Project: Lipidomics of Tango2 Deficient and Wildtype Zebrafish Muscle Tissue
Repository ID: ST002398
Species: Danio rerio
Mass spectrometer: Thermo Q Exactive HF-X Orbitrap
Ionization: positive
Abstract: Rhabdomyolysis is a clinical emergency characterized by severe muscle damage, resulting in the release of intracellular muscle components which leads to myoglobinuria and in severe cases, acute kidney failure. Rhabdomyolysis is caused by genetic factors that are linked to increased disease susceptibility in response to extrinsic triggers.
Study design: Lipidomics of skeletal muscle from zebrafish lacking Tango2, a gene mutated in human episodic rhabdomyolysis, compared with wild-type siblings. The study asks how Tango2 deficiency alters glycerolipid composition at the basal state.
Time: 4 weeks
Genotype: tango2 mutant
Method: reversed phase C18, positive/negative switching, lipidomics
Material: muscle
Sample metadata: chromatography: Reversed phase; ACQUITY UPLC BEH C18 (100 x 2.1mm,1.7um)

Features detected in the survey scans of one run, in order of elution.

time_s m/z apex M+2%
844 807.5748 8.7e6 -
844 912.7636 8.1e6 -
844 782.5703 7.2e6 -
844 675.5352 7.1e6 -
844 860.7567 6.9e6 -
844 1721.4544 6.1e6 -
844 635.5038 5.9e6 -
844 1250.1408 5.7e6 -
844 940.7435 5.2e6 -
844 1056.2955 5.0e6 -
844 1500.9998 4.6e6 -
844 824.6840 4.6e6 -
844 384.3260 4.2e6 -
845 557.4568 7.8e7 -
845 1022.8177 5.3e7 -
845 583.4724 5.3e7 -
845 813.6978 3.9e7 -
845 915.7439 3.1e7 -
845 766.6920 2.8e7 -
845 1451.9965 2.3e7 -
845 637.5192 2.2e7 -
845 833.7375 1.8e7 -
845 938.7825 8.2e6 -
845 740.6768 5.9e6 -
846 521.4569 6.1e7 -
846 593.4570 4.5e7 -
846 613.5191 3.7e7 -
846 604.5392 3.4e7 -
846 495.4413 2.4e7 -
846 950.7809 2.0e7 -
846 1734.4703 8.7e6 -
846 942.7034 7.4e6 -
846 913.7269 7.1e6 -
846 653.5452 7.0e6 -
846 1474.9807 6.6e6 -
846 340.2930 6.2e6 -
846 975.7428 6.2e6 -
846 565.5130 4.0e6 -
846 311.2578 3.7e6 -
848 891.7430 4.8e7 -
848 925.7257 3.8e7 -
848 578.5225 3.6e7 -
848 519.4411 3.4e7 -
848 953.7589 3.0e7 -
848 551.5027 2.9e7 -
848 979.7747 1.2e7 -
848 1478.0096 1.1e7 -
848 285.2214 7.5e6 -
848 1470.0279 6.9e6 -
848 267.2108 6.7e6 -
848 941.7554 6.5e6 -
849 958.7865 6.4e7 -
849 1453.0007 2.0e7 -
849 1008.8040 8.5e6 -
852 801.6982 4.2e7 16
852 875.7114 4.2e7 -
852 849.6955 3.2e7 -
852 1698.4630 1.9e7 -
852 781.7109 1.0e7 -
852 1697.4626 9.5e6 -
852 1672.4477 9.4e6 -
852 865.6739 5.4e6 -
853 809.7035 1.9e7 -
853 823.6776 8.7e6 -
854 901.7258 4.7e7 -
854 861.7314 2.8e7 -
854 835.7157 2.6e7 -
854 1723.4737 1.6e7 75
854 1777.5167 6.2e6 -
854 769.6338 5.4e6 -
854 263.2369 4.4e6 -
856 1749.4922 1.6e7 79
856 891.6853 1.3e7 -
856 1775.5068 1.1e7 -
857 876.7153 2.3e7 -
857 918.7051 8.6e6 -
857 952.7463 8.2e6 -
857 311.2369 7.1e6 -
858 780.7078 1.9e7 -
858 507.4417 5.8e6 -
860 806.7239 8.2e7 -
860 955.7734 2.2e7 -
860 837.6946 1.2e7 -
860 901.7768 9.0e6 -
860 510.4606 5.0e6 -
860 798.7065 4.9e6 -
860 368.4258 4.3e6 -
861 815.7128 6.9e7 -
861 902.7301 3.1e7 -
861 533.4568 1.9e7 -
861 609.4884 1.8e7 -
861 953.8013 1.1e7 -
861 673.5184 8.0e6 -
862 1022.8188 4.2e7 -
862 917.6994 1.2e7 -
862 1010.8180 9.4e6 -
862 927.7886 9.1e6 -
862 1737.4914 7.7e6 91
862 241.1953 6.9e6 -
862 1711.4788 6.6e6 -
862 259.2059 6.1e6 -
864 562.4919 3.2e7 -
864 645.4885 2.0e7 -
864 985.8057 1.9e7 -
864 823.7172 1.4e7 -
864 677.5500 1.4e7 -
864 980.7769 1.3e7 -
864 1712.4792 1.2e7 -
864 1700.4752 7.2e6 -
864 850.7393 5.9e6 -
864 531.4413 5.3e6 -
865 651.5351 5.3e7 -
865 917.7595 3.4e7 -
865 957.7907 2.5e7 -
865 863.7084 2.2e7 -
865 1764.5111 9.4e6 -
865 638.5229 7.3e6 -
865 665.5985 7.2e6 -
865 570.4601 6.7e6 -
865 784.5858 4.9e6 -
866 1024.8331 6.2e7 29
866 893.7588 5.3e7 -
866 615.5352 2.9e7 -
866 927.7417 2.7e7 -
866 889.7254 2.4e7 -
866 653.5500 2.3e7 25
866 862.7706 1.2e7 -
866 675.5346 1.1e7 -
866 679.5658 9.1e6 -
866 943.7681 8.2e6 -
866 984.8763 5.5e6 -
866 1054.2996 5.1e6 -
866 914.7783 5.1e6 -
868 960.8035 8.2e7 -
868 611.5038 2.8e7 -
868 952.7958 2.4e7 -
868 926.7917 2.1e7 -
868 966.8114 1.4e7 -
868 940.7971 1.2e7 -
868 635.5041 1.1e7 -
868 639.5337 8.1e6 -
868 943.7160 7.5e6 -
868 915.7406 6.9e6 -
868 994.7854 6.1e6 -
868 631.5632 5.2e6 -
868 939.7404 5.0e6 -
868 311.2584 4.4e6 -
868 804.7144 4.3e6 -
869 495.4410 3.5e7 -
869 592.5389 2.3e7 -
869 986.8165 1.4e7 -
869 1454.0111 1.2e7 52
869 1714.4951 8.9e6 -
869 1480.0240 7.3e6 -
869 1752.5103 6.9e6 -
869 1051.8526 6.1e6 -
870 768.7078 3.6e7 -
870 852.7144 1.7e7 -
870 1650.4627 8.7e6 -
870 826.6987 8.4e6 -
870 701.6190 5.7e6 -
870 340.2931 5.2e6 -
870 641.5488 4.1e6 -
872 938.8074 2.2e7 -
872 850.7700 1.8e7 -
872 1701.4923 1.5e7 -
872 1675.4769 1.0e7 -
872 825.6951 8.1e6 -
872 803.7134 7.4e6 -
873 903.7420 5.2e7 -
873 987.8192 1.1e7 -
873 1012.8342 7.5e6 -
874 863.7491 3.4e7 -
874 1753.5223 2.9e7 82
874 1780.5402 2.1e7 -
874 1779.5386 1.2e7 -
874 893.7001 9.5e6 -
874 920.7195 7.3e6 -
876 837.7309 4.2e7 -
876 1727.5089 2.9e7 78
876 218.8172 2.7e7 -
876 807.5746 4.4e6 -
877 1702.4974 1.8e7 -
878 649.5198 7.6e7 -
878 261.2215 2.2e7 -
878 811.7171 1.4e7 -
878 317.2475 1.0e7 -
878 929.8022 8.3e6 -
878 903.7911 6.6e6 -
878 335.2579 6.0e6 -
878 243.2108 4.6e6 -
880 931.7762 7.4e7 -
880 624.5075 5.1e7 -
880 928.7448 1.0e7 -
880 546.4600 7.8e6 -
880 311.2367 6.9e6 -
881 535.4725 7.7e7 -
881 998.8192 3.5e7 -
881 647.5035 2.7e7 -
881 509.4571 2.3e7 -
